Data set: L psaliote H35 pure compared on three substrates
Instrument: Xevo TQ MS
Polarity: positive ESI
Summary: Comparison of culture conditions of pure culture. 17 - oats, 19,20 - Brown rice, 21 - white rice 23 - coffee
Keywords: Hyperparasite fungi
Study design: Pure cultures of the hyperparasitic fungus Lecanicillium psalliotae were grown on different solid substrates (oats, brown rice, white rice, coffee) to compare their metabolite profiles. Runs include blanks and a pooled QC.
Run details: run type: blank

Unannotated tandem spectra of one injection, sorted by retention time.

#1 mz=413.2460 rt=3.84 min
S 15-50%: [64.033, 161.927, 275.890, 279.885, 308.359, 312.828, 335.838, 368.701]
Vs >50%: [66.015, 78.086, 87.911, 129.048, 143.075, 196.176, 208.963, 240.882, 271.867, 277.981, 301.143, 306.813, 327.213, 328.869, 338.929, 373.253, 373.281, 377.434, 393.701, 395.062]

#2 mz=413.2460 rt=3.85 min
M 4-15%: [105.036, 174.931, 187.021, 193.070, 230.817, 256.840, 257.240, 276.881, 292.917, 311.358, 312.379, 323.946, 329.164, 337.867, 338.929, 349.060, 353.231, 356.257, 396.171, 396.295]
S 15-50%: [260.841, 285.202, 288.024, 289.055, 289.842, 291.966, 324.996, 326.979, 334.834, 353.219, 356.229, 362.828, 395.071, 396.253, 397.124]
Vs >50%: [355.228]

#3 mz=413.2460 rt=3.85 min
S 15-50%: [158.996, 186.879, 188.980, 199.838, 230.852, 271.820, 272.864, 283.866, 290.840, 301.144, 306.990, 308.124, 311.218, 311.360, 313.293, 314.847, 316.247, 324.149, 326.810, 330.236, 332.895, 334.009, 334.038, 334.803, 336.229, 338.909, 338.953, 341.069, 356.252, 384.762, 385.041, 395.079]
Vs >50%: [289.045, 334.839, 338.928, 373.252]

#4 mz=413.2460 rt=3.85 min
S 15-50%: [127.029, 198.068, 204.958, 214.906, 250.094, 253.940, 260.832, 274.821, 287.338, 293.822, 337.868, 338.917, 351.059, 352.902, 353.218, 353.972, 373.015, 395.048, 395.206]
Vs >50%: [201.019, 235.914, 279.033, 279.082, 281.947, 281.992, 288.826, 289.857, 290.845, 295.839, 331.003, 334.837, 353.231, 355.240, 372.224, 373.204, 396.266]

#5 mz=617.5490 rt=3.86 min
S 15-50%: [57.902, 88.051, 92.941, 101.856, 117.062, 120.125, 144.161, 220.211, 223.083, 235.990, 250.301, 277.156, 309.077, 311.865, 330.732, 347.689, 365.896, 379.813, 386.900, 423.751, 443.382, 455.957, 476.809, 494.024, 499.257, 505.418, 525.464, 580.848, 599.510]
Vs >50%: [225.986, 347.176, 537.451]

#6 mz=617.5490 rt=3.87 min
S 15-50%: [73.032, 89.058, 121.102, 163.135, 257.189, 273.184, 301.214, 339.280, 352.840, 369.409, 375.026, 397.788, 399.226, 429.735, 429.929, 451.275, 455.129, 455.555, 466.329, 472.891, 482.579, 487.550, 491.370, 532.131, 535.071, 541.972, 562.449, 578.377, 580.102, 599.517, 601.512]
Vs >50%: [279.230, 476.073, 509.433, 522.283, 543.476]

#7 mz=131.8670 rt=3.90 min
S 15-50%: [83.929]
Vs >50%: [61.009, 93.049, 94.960, 113.969, 116.051]

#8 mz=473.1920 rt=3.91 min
W <4%: [64.089, 81.068, 93.022, 128.868, 139.082, 141.966, 171.059, 172.175, 200.107, 203.095, 204.952, 231.053, 240.273, 241.070, 256.955, 279.795, 340.846, 348.830, 350.146, 350.799, 351.133, 386.919, 433.194, 436.948, 446.394]
M 4-15%: [211.053, 215.085, 412.662, 415.193]
S 15-50%: [259.075]
Vs >50%: [473.198]

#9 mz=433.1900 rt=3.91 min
M 4-15%: [217.260, 267.115, 352.202, 355.251, 391.976, 392.851]
S 15-50%: [156.075, 173.085, 217.105, 237.108, 296.888, 297.162, 303.188, 305.202, 311.162, 324.810, 326.235, 349.194, 351.233, 352.216, 353.176, 353.235, 354.215, 354.240, 366.916, 373.248, 389.181, 393.247, 395.068, 396.262, 396.281]
Vs >50%: [155.073, 351.211, 353.211, 393.297, 394.298]

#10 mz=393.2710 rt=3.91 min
S 15-50%: [156.992, 178.941, 231.869, 237.999, 250.859, 264.989, 266.794, 275.311, 277.933, 293.131, 296.876, 304.209, 305.877, 307.089, 308.898, 311.210, 311.963, 312.820, 320.883, 331.211, 334.159, 335.866, 349.196, 351.077, 353.188, 354.225, 355.042, 357.106, 376.161, 378.297, 391.747]
Vs >50%: [143.099, 336.939, 349.058, 350.883, 355.242]

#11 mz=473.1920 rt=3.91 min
W <4%: [169.044, 175.142, 237.842, 260.069, 264.136, 267.147, 269.077, 270.155, 303.821, 306.850, 318.849, 342.827, 351.969, 360.847, 363.367, 374.954, 377.463, 390.971, 415.821, 428.220, 433.298, 441.264, 452.363, 453.849]
M 4-15%: [259.067, 259.080, 261.904, 279.091, 337.793, 347.128, 393.226, 415.191, 433.182, 433.201, 433.373]
Vs >50%: [473.198]

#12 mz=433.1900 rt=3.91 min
M 4-15%: [98.985, 217.110, 269.127, 276.883, 308.154, 325.188, 335.828, 349.191, 351.193, 355.234, 371.241, 373.247, 394.953, 395.304, 414.884]
S 15-50%: [155.064, 155.075, 173.077, 255.112, 305.197, 311.172, 318.935, 334.020, 350.883, 351.227, 352.220, 353.185, 353.212, 353.232, 369.214, 389.171, 394.298, 395.063]
Vs >50%: [351.209, 354.232, 393.298]

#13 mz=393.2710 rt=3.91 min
S 15-50%: [190.034, 191.842, 222.022, 229.944, 234.934, 237.857, 240.012, 246.973, 253.879, 257.131, 267.880, 270.839, 290.320, 296.873, 297.022, 303.185, 313.192, 313.214, 322.259, 336.004, 342.910, 349.034, 350.071, 351.075, 351.096, 351.128, 352.026, 354.253, 355.178, 356.248, 374.251, 377.255, 385.337]
Vs >50%: [109.104, 349.054, 354.220]

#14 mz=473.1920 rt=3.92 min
W <4%: [89.059, 97.067, 135.088, 173.135, 216.980, 244.976, 264.134, 293.995, 302.301, 310.842, 342.865, 353.856, 354.849, 355.329, 363.176, 375.971, 380.900, 384.261, 387.104, 394.110, 416.187, 428.150, 433.369, 434.152]
M 4-15%: [241.069, 259.071, 259.085, 289.902, 346.718, 347.121, 349.014, 351.138, 381.026, 381.833, 433.179]
Vs >50%: [473.197]

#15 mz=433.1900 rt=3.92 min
M 4-15%: [155.068, 173.083, 175.142, 270.955, 290.035, 303.191, 304.187, 306.301, 307.216, 310.293, 311.168, 323.819, 325.193, 346.789, 347.183, 349.188, 350.884, 352.206, 352.898, 353.837, 354.225, 371.238, 373.134, 394.254, 396.185, 396.290]
S 15-50%: [105.073, 293.026, 318.893, 355.224, 355.244, 394.302, 396.268]
Vs >50%: [351.210, 353.224, 393.297]

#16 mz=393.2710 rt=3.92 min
S 15-50%: [142.962, 197.038, 223.062, 238.918, 240.840, 256.857, 261.253, 264.908, 267.896, 268.846, 280.975, 287.319, 292.922, 308.838, 310.904, 311.172, 327.004, 331.196, 336.879, 349.193, 350.872, 351.131, 353.226, 354.215, 354.234, 355.104, 355.228, 356.205]
Vs >50%: [250.070, 265.008, 273.851, 294.913, 306.856, 337.092, 349.057, 359.136]

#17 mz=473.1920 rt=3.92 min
S 15-50%: [111.046, 118.090, 153.051, 171.067, 204.043, 215.079, 221.127, 228.842, 234.953, 269.080, 307.097, 307.110, 309.086, 316.888, 324.303, 342.855, 346.794, 356.885, 358.840, 370.884, 389.813, 393.871, 411.059, 433.185, 435.222, 435.434, 439.000, 457.784, 457.955, 459.210, 468.219]
Vs >50%: [324.215, 347.111, 415.186, 416.186, 417.092]

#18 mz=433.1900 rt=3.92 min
M 4-15%: [135.946, 155.076, 167.070, 181.039, 182.983, 227.921, 259.880, 273.114, 276.885, 301.062, 302.851, 303.189, 305.206, 307.329, 314.952, 325.197, 335.215, 335.352, 344.169, 350.882, 352.202, 354.222, 390.995, 395.071, 396.181]
S 15-50%: [351.232, 352.215, 353.190, 355.230, 355.248, 376.754, 394.293, 396.264]
Vs >50%: [351.207, 353.227, 393.300]

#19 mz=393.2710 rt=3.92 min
S 15-50%: [181.999, 199.009, 220.896, 240.891, 247.016, 250.879, 276.875, 278.878, 292.913, 294.832, 299.354, 304.189, 304.876, 313.184, 347.179, 351.879, 353.185, 354.857, 355.138, 355.179, 355.235, 375.214]
Vs >50%: [207.925, 239.903, 277.812, 281.324, 292.938, 297.902, 301.257, 306.990, 311.178, 349.059, 351.069, 354.227, 356.230, 373.256]

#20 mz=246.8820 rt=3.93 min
M 4-15%: [78.962, 91.083, 146.895, 153.149, 160.908, 166.940, 167.171, 167.948, 186.952, 201.047, 205.037, 206.989, 209.026, 218.158]
S 15-50%: [140.865, 144.915, 181.968, 206.003, 221.176]
Vs >50%: [188.907, 206.914]

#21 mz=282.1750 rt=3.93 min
M 4-15%: [57.033, 97.100, 128.924, 140.920, 159.927, 169.013, 170.931, 184.858, 192.907, 195.024, 196.913, 202.041, 204.981, 211.901, 214.926, 226.031, 234.044, 237.096, 241.099, 241.914, 242.249, 244.904, 245.070, 247.237, 266.044]
S 15-50%: [109.060, 184.910, 191.101, 202.922, 213.892, 223.051, 225.077, 225.874, 241.888, 243.080]
Vs >50%: [223.875]

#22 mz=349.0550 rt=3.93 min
S 15-50%: [96.941, 97.007, 105.013, 188.906, 199.065, 204.947, 212.078, 220.849, 223.864, 223.896, 232.924, 239.929, 252.871, 262.933, 291.961, 293.923, 307.073, 311.186]
Vs >50%: [165.946, 187.015, 220.898, 234.915, 237.861, 238.872, 241.878, 250.918, 251.129, 251.966, 256.881, 263.904, 267.330, 269.130, 269.885, 292.928, 308.921, 310.934]

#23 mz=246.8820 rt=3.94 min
M 4-15%: [55.058, 133.923, 134.095, 150.050, 152.960, 163.988, 168.952, 189.906, 190.932, 191.013, 192.981, 194.023, 204.008, 204.173, 205.997, 206.981, 207.989, 208.005, 209.024, 210.992, 229.057]
S 15-50%: [144.917, 162.012, 166.987, 183.061, 201.051, 205.915, 206.012, 206.963, 209.009, 209.927, 211.983, 216.946]
Vs >50%: [188.899, 188.911, 206.917]

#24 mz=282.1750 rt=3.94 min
M 4-15%: [153.008, 186.962, 199.051, 217.984, 240.974, 242.931, 244.979]
S 15-50%: [82.036, 134.988, 140.931, 168.062, 172.878, 176.956, 184.903, 185.096, 185.199, 188.915, 188.947, 194.950, 200.855, 203.056, 203.919, 212.936, 212.981, 213.884, 213.896, 225.877, 241.065, 242.241, 242.918, 263.975, 265.154]
Vs >50%: [172.861, 223.872, 241.885, 243.077]

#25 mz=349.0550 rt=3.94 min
S 15-50%: [119.084, 155.021, 190.910, 219.859, 222.066, 223.918, 223.942, 224.993, 232.917, 237.006, 241.890, 241.913, 243.894, 249.023, 262.936, 262.966, 265.141, 265.871, 265.950, 267.072, 268.112, 272.891, 273.974, 275.852, 277.078, 279.048, 281.098, 292.888, 292.925, 293.086, 306.996, 310.042, 310.933, 311.155]
Vs >50%: [269.136, 310.952]

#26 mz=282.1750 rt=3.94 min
S 15-50%: [96.937, 131.931, 155.934, 168.921, 171.981, 173.066, 175.924, 177.163, 179.890, 185.868, 185.910, 198.935, 199.074, 201.070, 202.049, 203.053, 214.927, 215.163, 225.079, 225.866, 225.876, 226.273, 228.013, 236.049, 240.059, 241.879, 243.891, 247.244, 265.254]
Vs >50%: [172.862, 183.883, 184.911, 202.917, 213.890, 223.876, 243.081]

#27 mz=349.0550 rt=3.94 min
M 4-15%: [151.887, 158.073, 190.911, 192.922, 214.839, 220.925, 259.079, 259.836, 264.960, 268.835, 278.081, 303.141, 309.130]
S 15-50%: [82.951, 123.116, 193.051, 205.861, 219.854, 226.883, 226.913, 231.860, 234.860, 241.884, 247.995, 249.806, 257.833, 267.855, 269.132, 292.919, 307.067, 308.154, 310.158, 312.178, 335.173]
Vs >50%: [251.058, 277.071]

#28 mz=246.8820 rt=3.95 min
W <4%: [106.005, 149.131, 167.851, 168.016, 177.019, 186.906, 188.031, 206.041, 229.041]
M 4-15%: [120.951, 121.027, 129.002, 133.921, 146.884, 147.902, 156.973, 162.005, 162.017, 162.028, 162.073, 164.900, 164.966, 165.020, 166.954, 187.907, 189.911, 193.976, 205.913, 207.920, 208.014, 208.953, 229.931]
S 15-50%: [144.915, 206.007, 206.916]
Vs >50%: [188.907]

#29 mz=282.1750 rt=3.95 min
S 15-50%: [123.071, 127.990, 137.094, 151.110, 171.928, 172.857, 172.870, 179.882, 180.921, 184.908, 185.907, 194.917, 195.881, 196.916, 200.881, 200.962, 202.027, 202.917, 213.885, 214.892, 214.928, 223.009, 225.074, 225.876, 226.134, 226.228, 235.992, 239.889, 240.918, 241.032, 242.914, 243.886, 264.987]
Vs >50%: [223.874, 241.886, 243.080]

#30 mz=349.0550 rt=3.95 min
M 4-15%: [205.864, 216.127, 245.115, 311.866]
S 15-50%: [109.104, 159.885, 175.051, 205.953, 206.903, 219.857, 221.859, 224.166, 232.175, 234.938, 240.892, 242.832, 259.962, 261.940, 265.867, 266.893, 269.059, 269.122, 269.867, 269.889, 289.894, 292.881, 292.911, 292.927, 310.923, 312.211, 321.397, 333.142]
Vs >50%: [194.055, 223.875, 277.059, 277.073]
